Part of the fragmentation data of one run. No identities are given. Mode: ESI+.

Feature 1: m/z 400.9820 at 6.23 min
287.0649 10
300.1334 19
301.1646 13
306.9797 18
327.2010 12
329.1564 11
340.9170 10
359.9880 13
371.2302 24
383.1018 100
384.1944 33
385.9538 16
392.0042 16
392.9481 11

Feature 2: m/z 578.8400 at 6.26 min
158.8945 87
355.0526 17
465.0774 42
484.7435 20
511.9828 18
535.2224 24
543.2248 21
549.3215 25
560.5312 50
561.2599 100
562.1140 60
563.0710 21
569.3636 28
570.2675 20

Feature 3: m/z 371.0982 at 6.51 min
91.0567 13
149.0436 4
165.0867 27
166.0914 10
195.0970 8
209.1130 4
256.1563 5
266.9970 5
268.9765 8
281.0482 3
285.0072 100
299.0580 5
301.1150 6
355.0665 39

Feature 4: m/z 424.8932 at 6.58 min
158.9192 100
311.1075 5
330.8720 10
364.8981 3
382.8750 2
383.8747 8
389.1987 6
395.1945 3
397.1902 3
406.1320 23
407.1247 36
408.1165 6
415.8923 7
416.8372 2

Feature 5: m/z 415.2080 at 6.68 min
91.0622 3
119.0411 100
127.0507 7
133.0387 5
151.0069 2
247.0474 2
277.0415 8
279.1415 4
295.0730 26
300.8862 1
326.9591 2
397.1497 17
398.0688 6
406.0660 2

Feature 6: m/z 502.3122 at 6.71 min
119.0852 25
121.0274 100
133.0637 32
134.0659 15
137.9540 15
192.1693 14
203.8122 13
211.0048 13
291.9374 19
355.9878 14
385.3925 15
409.1028 52
480.8299 13
485.1192 43

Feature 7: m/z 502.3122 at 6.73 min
361.2886 34
388.1256 8
407.9998 8
415.1359 8
459.5341 8
460.8361 54
461.8528 36
467.0918 10
472.4125 10
479.9102 9
484.1505 53
485.1635 100
493.0559 11
494.0995 13

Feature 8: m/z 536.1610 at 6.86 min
149.0437 42
167.0541 15
221.0827 10
223.0620 9
239.0934 4
281.0490 63
299.0595 100
326.9643 3
341.0150 6
344.9737 24
359.0256 15
395.8533 2
415.0333 33
520.9144 16

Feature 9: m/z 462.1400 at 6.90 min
348.0705 6
367.9853 9
402.1166 5
403.0907 3
418.2447 5
420.7820 15
426.1664 3
427.1722 32
432.2674 4
440.2995 4
444.1302 67
445.1032 100
452.9292 8
453.8021 5

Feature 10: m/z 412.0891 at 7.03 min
298.1336 12
323.2263 27
330.1160 11
337.3350 8
366.2581 10
375.8001 11
377.2976 8
384.2708 13
393.3166 12
394.2269 100
395.1137 90
395.9586 11
397.1330 9
403.3863 27

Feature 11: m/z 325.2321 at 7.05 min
150.9879 2
165.0417 7
209.0566 9
211.0884 37
230.9099 2
233.1270 4
255.0923 100
255.8840 2
269.1406 2
279.1221 6
289.1677 2
290.1359 9
307.1322 18
308.1391 8

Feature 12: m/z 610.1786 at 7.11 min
149.0436 15
167.0541 4
184.0722 5
221.0826 23
239.0929 14
281.0492 13
285.0076 34
299.0596 21
344.9733 5
355.0670 100
400.9817 10
415.0341 8
418.9921 7
425.3219 7

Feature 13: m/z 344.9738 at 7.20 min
249.1026 4
251.0554 5
273.0947 3
285.1678 7
289.2415 4
299.1092 7
301.1549 3
309.3024 4
315.1106 6
317.2402 4
326.1320 22
327.1164 100
328.1540 13
329.0495 11

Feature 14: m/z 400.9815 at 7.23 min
201.1769 8
287.0402 16
300.2503 10
311.3479 9
319.0340 10
331.1716 9
355.2147 12
357.2836 8
365.2176 10
371.1942 31
382.3936 16
383.2246 100
384.1599 10
385.9955 19

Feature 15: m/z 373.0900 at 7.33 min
187.0188 6
227.1233 4
302.8924 4
311.2209 2
313.0417 3
327.2020 5
329.1458 2
337.1685 6
345.2395 2
355.1307 29
356.1114 11
357.0402 100
358.0681 2
364.0640 2

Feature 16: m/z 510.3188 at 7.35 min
104.1065 19
107.9658 9
184.0721 100
289.0001 17
298.8884 23
314.9812 6
322.8898 8
332.9894 15
392.8746 27
393.8592 35
394.8531 8
480.7766 6
487.8426 12
488.8618 8

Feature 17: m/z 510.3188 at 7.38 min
397.0867 10
428.9737 25
435.1293 6
450.1508 5
467.3134 6
468.8189 35
469.9494 10
475.2808 10
479.4467 7
486.9482 10
492.2386 80
493.0855 100
493.9956 11
501.5523 21

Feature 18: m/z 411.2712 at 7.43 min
133.0210 7
243.1599 8
265.0912 15
297.0450 11
351.1714 11
365.2642 54
367.2629 13
369.1330 14
375.3021 13
376.2094 10
383.2206 10
393.1375 100
394.1809 26
402.8411 8

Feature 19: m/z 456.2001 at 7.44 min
133.0846 6
138.8898 6
163.0714 6
268.8844 9
286.8923 11
296.1469 10
374.6636 6
380.8791 46
395.2127 7
396.2157 100
398.8843 8
410.8484 19
426.2250 24
446.1024 6

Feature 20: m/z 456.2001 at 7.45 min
342.1181 26
367.2954 13
395.4723 10
396.2679 36
402.9954 11
412.2652 14
413.2088 12
420.2372 8
421.1306 18
426.2120 54
437.3505 10
438.2211 100
439.0818 99
446.7569 11

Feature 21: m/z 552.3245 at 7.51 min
285.9299 12
367.2122 13
423.1285 19
445.3105 9
477.5376 10
507.5702 10
508.3962 13
509.3354 19
517.2889 100
525.2034 14
534.2164 92
535.2054 100
542.4495 10
543.4993 37

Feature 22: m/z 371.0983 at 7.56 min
91.0568 14
105.0689 3
165.0868 17
166.0914 4
195.0977 4
215.1731 3
233.1490 6
256.1565 5
268.9775 8
285.0074 100
299.0605 5
301.1158 10
355.0667 36
371.1019 6

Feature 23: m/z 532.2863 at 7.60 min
418.0306 10
472.2308 15
488.2773 14
490.8996 12
491.7586 14
497.2954 46
501.2844 11
502.3128 55
504.1825 36
505.1410 12
514.2392 100
515.2090 97
523.0897 24
523.8365 21

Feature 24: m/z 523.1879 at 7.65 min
409.0018 5
438.1779 5
443.1317 16
463.1120 4
467.1090 12
477.2081 7
479.2642 5
487.2563 5
488.1770 19
504.4168 15
505.1647 72
506.1434 100
507.2253 4
513.9249 4

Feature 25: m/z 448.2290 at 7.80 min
400.1670 18
403.2084 5
405.2113 5
406.3920 4
407.1143 7
412.2814 4
413.2136 18
417.8844 6
425.6554 5
429.4571 6
430.1750 59
431.1596 100
432.0465 51
439.9055 7

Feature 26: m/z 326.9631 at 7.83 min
233.0771 14
251.0004 44
253.2270 6
256.1397 6
257.0981 11
267.1526 4
269.1336 7
271.1552 7
281.1383 17
291.1573 8
297.0820 6
308.0441 6
309.1364 100
310.1989 4

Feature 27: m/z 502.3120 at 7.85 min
361.2280 84
415.1512 13
442.2840 9
443.1310 18
456.3385 10
458.2957 9
459.2634 15
460.9944 9
467.2582 13
472.2903 23
484.1936 89
485.2200 100
492.9280 22
493.7321 18

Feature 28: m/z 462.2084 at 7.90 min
118.9482 2
380.0856 3
391.1849 2
402.1965 3
416.1123 2
426.3021 2
427.1550 6
430.7054 3
431.4526 3
432.3370 3
444.1751 31
445.1233 100
446.1512 2
453.4631 7

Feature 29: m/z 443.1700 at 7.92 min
119.0536 88
132.9619 20
158.9104 25
279.1587 22
291.1064 12
293.0681 29
309.0593 37
383.3220 16
401.7683 12
413.2214 45
424.3846 10
425.1630 100
426.1754 21
434.0197 10

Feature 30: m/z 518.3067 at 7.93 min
109.0002 17
119.0849 35
133.0637 23
135.0789 18
148.1688 16
151.0698 17
213.0518 23
215.0898 42
216.9721 16
315.1056 51
473.0722 55
490.0973 33
491.0729 18
501.0662 100

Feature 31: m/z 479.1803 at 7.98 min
119.0202 74
199.0747 6
251.0709 46
279.0609 45
343.0475 13
361.0728 43
365.1785 7
397.1412 44
418.9349 16
449.1940 16
461.1136 100
462.0784 47
462.9072 11
469.9446 5

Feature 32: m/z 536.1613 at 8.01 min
149.0436 46
167.0539 14
221.0822 10
223.0618 9
225.0408 4
239.0930 5
281.0489 61
299.0593 100
326.9626 3
341.0142 6
344.9732 21
359.0263 12
415.0327 37
520.9139 39

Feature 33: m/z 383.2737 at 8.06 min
165.0390 29
209.0673 27
247.1253 10
255.1261 2
269.1502 100
279.1611 1
291.1499 2
313.1708 47
337.2163 6
365.1714 5

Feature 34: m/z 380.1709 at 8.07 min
107.9655 12
180.9794 18
198.9615 6
236.9545 6
243.9513 7
255.0242 11
265.1750 31
280.1536 5
286.0691 8
299.0150 100
309.2010 22
310.2018 7
324.1733 5
380.1697 10

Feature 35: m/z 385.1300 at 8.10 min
165.0870 100
166.0799 8
166.0913 42
181.1182 9
182.1229 5
202.9605 8
209.1127 5
210.1170 4
220.9710 10
247.1644 5
248.1683 8
263.0427 4
269.1699 15
270.1734 23

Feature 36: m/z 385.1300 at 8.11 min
165.0555 5
166.0266 4
209.0465 4
210.0424 4
220.9242 11
248.1532 2
269.1400 10
270.1316 19
271.0655 3
302.9882 100
313.1580 4
314.1503 10
315.1451 2
367.1977 7

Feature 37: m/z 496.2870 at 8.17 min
209.0559 24
271.1694 3
311.1333 3
402.1594 3
416.1638 5
451.2368 2
452.1700 3
460.2532 4
461.3056 6
478.2152 37
479.2223 100
479.8618 3
487.1869 3
488.1967 3

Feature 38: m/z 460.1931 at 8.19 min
377.9852 42
379.9372 19
397.2036 4
404.2772 3
414.1906 18
415.1760 3
416.2851 3
424.3569 2
425.2699 3
430.3422 6
442.1316 35
443.1369 100
451.0427 6
452.0170 2

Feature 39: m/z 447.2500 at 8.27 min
106.0564 5
119.0516 100
133.0415 9
151.0157 29
251.1541 6
279.0784 26
295.0575 8
309.1628 6
327.0768 21
413.2049 15
417.2468 4
429.1865 20
430.1647 6
431.1172 21

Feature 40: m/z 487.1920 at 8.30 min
119.0334 100
251.1360 4
303.2048 4
351.0385 4
367.1870 5
371.2342 4
381.3141 4
441.2465 6
443.2843 8
457.1600 8
469.2095 53
470.2453 14
478.1039 5
478.9396 6

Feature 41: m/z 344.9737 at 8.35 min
213.0569 6
233.0757 4
241.0728 9
285.0910 17
289.1333 4
298.9985 10
309.1965 8
313.1951 5
314.9778 7
317.2025 5
326.2360 18
327.1233 100
328.1775 22
328.9567 12

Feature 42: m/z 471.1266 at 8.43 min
119.1389 8
251.1708 6
371.2173 24
373.1409 7
401.2200 21
411.2100 16
415.2042 6
425.1890 12
435.3684 6
441.2012 52
443.2742 6
452.3235 9
453.2193 100
454.2133 27

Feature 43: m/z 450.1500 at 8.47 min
387.2673 5
393.0638 31
394.0884 100
395.0921 10
415.2103 2
431.3737 1
432.1959 5
433.2025 23

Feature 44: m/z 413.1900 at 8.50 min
119.0319 25
128.9533 18
133.0112 36
175.0828 7
223.1048 28
237.1162 10
239.0952 59
251.0911 41
267.0834 13
277.1687 9
279.0466 45
383.1610 11
395.1409 100
396.1212 9

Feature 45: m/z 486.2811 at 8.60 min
318.2163 12
336.1194 10
352.1580 25
399.2598 15
416.2229 9
440.1377 12
443.2448 9
450.4268 11
464.0019 9
468.2675 100
469.2506 80
470.2321 10
471.1359 9
477.5785 22

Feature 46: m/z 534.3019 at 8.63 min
447.2075 2
461.1496 1
488.3816 2
489.3544 2
490.2972 1
492.7459 2
498.2152 2
499.2124 6
504.1689 2
516.2886 16
517.2293 100
518.3235 3
525.1481 4
525.8837 2

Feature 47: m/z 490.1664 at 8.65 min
119.0409 40
340.0694 11
396.1957 11
413.2477 63
414.2601 10
427.1606 12
431.2755 67
444.1756 35
446.2495 10
455.2310 17
472.1819 100
473.1939 88
482.0282 12
490.1654 38

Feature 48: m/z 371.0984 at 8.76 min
91.0568 12
116.0695 14
179.1051 5
215.1734 5
233.1488 13
266.9969 6
268.9761 9
285.0074 100
299.0581 6
325.1778 5
352.2104 8
353.1732 11
353.2114 15
355.0665 34

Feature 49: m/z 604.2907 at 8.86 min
265.2066 6
467.2563 3
469.2478 10
485.1971 9
487.2709 5
497.2105 3
513.1819 56
525.2900 5
531.1350 19
543.2652 8
569.2477 100
586.2815 13
587.2278 58
595.3004 3

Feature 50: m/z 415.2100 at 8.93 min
91.0438 3
119.0203 100
126.9675 9
133.0506 6
229.1221 3
230.0088 3
247.0611 3
277.0309 8
279.0873 3
295.0581 27
327.0006 2
369.1895 2
397.1461 26
398.1490 18

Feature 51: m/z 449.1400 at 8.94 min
106.0767 4
119.0846 26
120.0876 12
133.0634 4
151.0739 14
152.0773 7
235.0939 4
260.9898 26
269.1252 6
313.1359 7
337.0209 70
393.0830 100
393.1499 5
449.1440 27

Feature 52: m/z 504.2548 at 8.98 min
173.0466 24
337.1790 7
410.0025 5
431.1983 6
444.1583 15
445.1931 6
448.2029 4
451.1595 24
460.2950 6
469.1926 57
486.2492 39
487.1580 100
487.9214 5
495.8836 12

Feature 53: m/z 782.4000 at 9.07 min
111.0430 15
146.9800 13
169.0843 19
184.0717 82
187.0948 100
188.0981 51
189.0989 15
227.1252 15
245.1362 29
246.1385 12
373.1822 36
374.1852 35
375.1869 28
561.2723 13

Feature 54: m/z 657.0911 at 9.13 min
337.1121 6
463.0005 16
505.2047 10
535.1031 14
565.0658 52
597.3546 5
610.5315 7
611.4568 8
613.2512 4
621.3154 15
622.2097 13
638.3792 24
639.2446 100
640.3243 19

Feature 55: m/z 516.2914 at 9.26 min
375.2459 7
429.2419 16
456.2719 17
459.2159 9
460.3208 32
470.3044 17
473.2193 10
480.2996 10
481.1269 35
486.3374 17
488.3257 8
498.1695 100
499.2569 97
507.5171 33

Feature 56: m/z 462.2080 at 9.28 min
119.0353 3
311.1626 3
400.2525 3
402.2595 3
406.2448 4
418.2296 3
427.2526 10
430.2645 3
431.1845 10
434.1384 3
444.1915 38
445.1411 100
452.7077 2
453.5511 7

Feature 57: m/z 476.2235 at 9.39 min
119.0467 21
135.0246 14
249.1674 4
265.0969 8
324.1714 5
339.1309 8
382.1658 23
399.1804 9
412.2502 4
420.2418 11
430.2086 5
441.2088 7
458.2363 16
459.1928 100

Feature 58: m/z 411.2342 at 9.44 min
111.0392 13
132.9917 98
210.1587 12
237.0762 25
243.0576 90
261.0853 24
265.0964 21
277.1577 21
293.1349 44
305.0958 11
317.1014 52
355.1656 38
393.1976 100
394.2259 13

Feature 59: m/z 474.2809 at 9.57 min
132.9939 12
237.1245 11
265.0908 11
279.0981 15
340.0787 11
393.2224 21
411.2386 15
415.1814 19
418.2287 9
428.1696 71
439.2971 23
456.1992 73
457.1767 100
465.9313 9

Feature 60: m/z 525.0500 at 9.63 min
339.2792 8
413.2577 8
433.0698 90
453.2110 8
465.2112 11
469.2255 12
481.3263 10
489.1532 14
490.1915 9
495.3393 13
506.2864 38
507.2720 100
508.1847 46
515.6501 9

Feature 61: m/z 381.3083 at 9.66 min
220.1251 2
249.1241 2
266.1741 1
311.1866 7
318.2427 1
328.2357 19
329.2076 13
335.1599 1
345.2277 1
346.2509 87
347.2287 12
363.2805 75
364.2489 100

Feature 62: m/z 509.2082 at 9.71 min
107.0479 5
109.1005 4
119.0846 15
133.0635 5
184.0718 7
210.1842 5
381.1624 4
409.1462 6
424.1664 100
431.1850 8
453.1697 49
461.1976 4
491.2123 8
509.2099 92

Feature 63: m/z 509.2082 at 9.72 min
381.1367 29
424.1602 14
449.2008 6
453.1618 45
463.2683 9
465.1399 6
473.2569 7
474.1778 21
479.2897 5
481.3487 6
490.5312 10
491.2478 79
492.1734 100
500.7569 4

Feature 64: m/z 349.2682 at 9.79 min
197.0619 4
235.1370 10
255.0325 3
279.1451 100
279.8109 4
293.1310 2
303.2027 10
305.1772 9
307.1637 2
313.1982 2
317.1037 25
321.1958 4
331.1663 21
332.1717 3

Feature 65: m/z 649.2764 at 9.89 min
420.1130 13
512.1707 36
514.1995 26
530.2099 55
532.2481 22
558.1909 100
567.9333 14
576.1591 95
588.2098 17
589.3043 7
614.2851 38
619.1452 6
631.4622 32
632.3126 46

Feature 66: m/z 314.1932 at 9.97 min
195.0644 25
240.1716 4
241.1391 16
253.0878 4
254.1745 4
258.1167 8
268.1546 9
270.1120 5
278.1470 6
279.1226 11
282.1684 5
286.1391 7
296.1656 100
297.1271 52

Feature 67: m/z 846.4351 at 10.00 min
295.2187 9
397.4680 6
415.2903 100
432.2866 75
456.3031 7
485.3134 7
647.7997 13
661.6477 29
752.4103 8
759.4370 7
811.4615 7
817.3834 12
828.6547 22
829.4880 20

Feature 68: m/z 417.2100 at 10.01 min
119.0847 100
120.0880 64
121.0913 16

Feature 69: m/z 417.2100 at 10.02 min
91.0453 4
119.0321 100
120.0330 71
121.0340 19
126.9889 7
127.9901 4
133.0361 5
278.1519 5
279.0961 7
281.1308 3
295.0847 5
296.0634 19
297.0855 28
399.1850 6

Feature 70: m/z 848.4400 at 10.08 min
439.1021 42
587.5397 12
649.6167 52
663.6234 60
739.5817 11
747.4955 15
761.4821 10
785.3513 11
788.6290 12
795.4401 10
813.3917 47
830.3371 100
831.3568 75
848.4394 34

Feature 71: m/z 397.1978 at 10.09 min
91.1190 2
119.0455 100
133.0199 4
199.0843 3
247.0573 4
263.0928 15
277.0716 5
291.1504 2
327.0942 3
351.2062 2
355.1626 2
361.2142 2
379.1924 13
380.2069 2

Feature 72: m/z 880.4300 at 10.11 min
450.2141 18
665.3595 100
681.7429 4
695.6463 12
789.6514 5
793.5477 6
820.6111 4
827.6046 4
844.3697 5
845.4997 36
862.4308 31
863.4023 26
871.3918 7
872.0329 4

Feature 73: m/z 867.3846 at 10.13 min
282.9260 5
437.1558 100
453.1490 90
585.5677 15
607.6076 15
622.7261 3
625.7145 4
668.4197 3
682.6041 5
773.3286 4
823.4995 6
832.3796 11
849.4011 34
850.3813 14

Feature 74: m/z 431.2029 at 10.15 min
119.0247 29
120.1186 1
133.0853 1
134.9760 100
267.1917 2
279.0700 13
280.0904 6
281.0912 7
295.0867 2
297.0869 72
298.0650 2
311.1003 2
413.1838 26
414.2504 1

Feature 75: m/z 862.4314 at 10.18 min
208.0713 9
602.4775 12
651.5826 30
659.6077 9
677.5927 71
695.3920 28
775.6433 11
803.7208 11
806.3697 9
809.3865 10
818.6194 17
827.4271 100
844.4645 95
845.4265 56

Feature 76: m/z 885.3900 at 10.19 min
91.0489 4
133.0635 6
283.0166 100
309.7071 3
346.1822 5
388.2670 5
453.1846 22
454.1872 36
455.1911 24
533.4996 4
574.0814 4
603.5318 15
622.5790 3
625.5152 5

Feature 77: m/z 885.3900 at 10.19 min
282.9603 10
453.1786 67
454.1774 100
455.1620 62
603.5374 6
624.5955 3
625.5259 23
643.6600 1
734.3182 3
825.5100 1
850.4431 3
867.3258 4
868.3596 3

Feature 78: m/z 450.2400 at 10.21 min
298.0804 2
299.1172 4
316.0910 2
380.2270 3
383.2530 15
393.1262 2
394.1108 8
404.2323 2
414.2508 2
415.1819 5
431.3056 5
432.3337 26
433.1753 100
433.8497 3

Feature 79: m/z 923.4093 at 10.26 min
374.3355 12
493.1868 12
495.3182 26
623.4508 15
663.5622 98
681.5786 12
724.6933 11
773.3799 40
816.8695 16
863.3903 13
877.5663 11
887.3993 26
905.4294 100
906.2268 11

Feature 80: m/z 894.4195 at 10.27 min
282.9839 16
453.2226 10
579.2835 13
611.6940 28
612.7048 21
633.7201 13
634.5065 15
652.5426 11
760.4535 12
841.3987 10
859.4579 54
872.6461 9
876.4022 88
877.4885 100

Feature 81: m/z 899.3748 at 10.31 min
283.0549 11
299.0126 10
453.2769 19
487.3094 10
639.6348 100
714.6702 16
805.2861 9
814.4028 8
825.2630 15
855.5536 16
863.6838 16
864.4905 12
881.5107 73
882.5419 44

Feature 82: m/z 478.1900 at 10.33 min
119.0237 73
120.0243 41
121.0272 12
132.9970 10
251.0914 20
252.1201 12
253.1356 15
281.1085 11
358.1762 15
415.1982 32
432.1949 100
460.1892 47
461.2344 45
478.1912 13

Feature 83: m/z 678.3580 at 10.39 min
184.0030 9
493.3544 31
544.1910 3
617.3618 2
618.2853 2
622.3735 3
632.3022 4
642.5876 2
643.4083 7
659.7643 4
660.4520 24
661.4175 100
662.0932 2
669.1501 2

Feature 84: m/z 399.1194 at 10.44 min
119.0311 42
133.0105 11
187.0960 11
213.0479 16
249.1135 30
285.1063 15
297.1460 26
299.1400 24
329.1388 15
353.1783 9
363.2232 11
369.2475 6
381.1995 100
382.2098 10

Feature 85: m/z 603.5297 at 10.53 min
247.1790 8
263.1945 6
265.2008 39
319.2528 9
321.2895 11
341.3872 11
489.0660 8
529.4927 12
543.4065 5
557.3103 13
568.3328 6
585.3167 16
586.3440 20
603.5212 100

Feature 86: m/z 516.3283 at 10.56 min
137.9954 11
293.1422 5
375.2688 12
382.1991 7
415.2064 20
416.2508 4
456.2438 5
460.3322 9
470.3070 6
481.3001 24
485.3625 4
486.2493 15
498.2200 47
499.2930 100

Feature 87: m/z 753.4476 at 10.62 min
233.0923 32
279.1753 21
293.2113 37
338.3806 7
339.2208 100
437.2105 28
693.5137 60
707.3713 8
717.3287 5
718.3591 12
723.4582 4
735.3466 42
736.4973 88
744.7874 7

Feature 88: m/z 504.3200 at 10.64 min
363.3266 2
398.2342 2
403.4012 3
415.2194 37
416.1911 3
417.2789 6
419.2752 4
430.2725 9
458.2206 5
459.3235 7
469.2377 27
486.2864 17
487.2603 100
488.1290 2

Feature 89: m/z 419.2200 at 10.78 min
119.0434 96
120.0391 100
121.0456 49
122.0497 7
280.0670 9
281.0938 9
283.0939 16
297.0793 12
298.0744 29
299.0785 28
345.1277 6
363.1251 27
401.1887 52
402.1850 9

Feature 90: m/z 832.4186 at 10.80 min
295.1841 27
418.3204 14
437.2778 11
496.3583 12
633.5932 12
647.5972 100
745.5361 37
776.3455 15
780.9022 11
797.4282 53
813.9277 19
814.6501 67
815.5327 65
824.3164 12

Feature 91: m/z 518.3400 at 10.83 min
333.0937 4
377.2301 9
415.1887 9
462.2497 4
472.2374 6
474.3643 4
475.2749 4
482.2433 5
483.2407 47
488.3464 4
500.2931 44
501.2319 100
502.2366 7
509.2695 5

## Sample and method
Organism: Homo sapiens
Instrument: LTQ Orbitrap Velos
Preparation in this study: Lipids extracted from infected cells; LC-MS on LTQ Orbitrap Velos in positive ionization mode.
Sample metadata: material: cells; strain: 2B4; time: 24 h post-infection; method: lipidomics, positive ionization, LTQ Orbitrap Velos; treatment: mock infection; dose: MOI 5
Data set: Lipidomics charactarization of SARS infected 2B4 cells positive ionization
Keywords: proteomics
